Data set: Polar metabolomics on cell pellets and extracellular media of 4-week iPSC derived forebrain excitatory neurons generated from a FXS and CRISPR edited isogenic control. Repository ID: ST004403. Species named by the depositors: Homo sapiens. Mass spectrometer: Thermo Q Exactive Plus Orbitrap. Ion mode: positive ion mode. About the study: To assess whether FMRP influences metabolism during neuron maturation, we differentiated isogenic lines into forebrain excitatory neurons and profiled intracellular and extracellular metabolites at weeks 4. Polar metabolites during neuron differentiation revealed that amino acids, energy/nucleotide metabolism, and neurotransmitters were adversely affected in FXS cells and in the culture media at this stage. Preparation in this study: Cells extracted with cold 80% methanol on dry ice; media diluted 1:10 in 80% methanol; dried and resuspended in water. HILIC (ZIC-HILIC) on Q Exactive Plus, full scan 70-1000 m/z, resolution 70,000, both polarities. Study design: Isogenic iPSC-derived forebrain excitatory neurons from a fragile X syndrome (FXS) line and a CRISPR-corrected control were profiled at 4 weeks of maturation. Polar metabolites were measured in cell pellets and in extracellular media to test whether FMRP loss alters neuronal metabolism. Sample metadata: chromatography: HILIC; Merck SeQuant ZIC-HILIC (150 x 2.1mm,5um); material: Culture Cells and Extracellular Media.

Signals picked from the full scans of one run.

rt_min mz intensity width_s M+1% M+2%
9.96 309.166 1.6e5 13 - -
9.96 222.921 1.0e5 49 - -
9.96 278.910 4.0e4 17 - -
9.96 179.118 3.4e4 10 - -
9.99 340.884 9.8e4 48 - -
9.99 113.030 8.7e4 23 - -
9.99 106.053 6.6e4 12 - -
9.99 398.232 6.6e4 30 - -
9.99 145.047 4.5e4 17 - -
9.99 141.085 4.3e4 20 - -
9.99 136.112 4.2e4 16 - -
9.99 291.155 3.4e4 9 - -
10.01 128.954 5.0e5 25 - -
10.01 124.041 1.8e5 63 - -
10.01 265.131 1.0e5 14 - -
10.01 242.999 9.4e4 42 - -
10.01 200.128 6.3e4 17 - -
10.01 150.091 6.1e4 10 - -
10.01 143.118 5.0e4 13 - -
10.03 203.007 4.0e5 51 - -
10.03 201.973 2.0e5 51 - -
10.03 122.067 5.7e4 28 - -
10.03 105.070 5.4e4 17 - -
10.03 260.011 4.9e4 16 - -
10.03 192.138 4.9e4 17 - -
10.03 205.086 3.6e4 9 - -
10.06 165.102 6.3e4 100 - -
10.06 237.164 5.1e4 33 - -
10.06 87.045 4.7e4 36 - -
10.08 105.045 1.1e5 89 - -
10.08 186.124 7.4e4 121 - -
10.08 301.932 6.2e4 28 - -
10.08 126.103 4.9e4 19 - -
10.11 164.930 4.7e5 52 - -
10.11 150.103 7.1e4 103 - -
10.11 117.091 5.0e4 14 - -
10.11 220.170 3.4e4 10 - -
10.13 122.007 1.3e5 57 - -
10.13 226.904 6.3e4 42 - -
10.13 113.060 5.2e4 9 - -
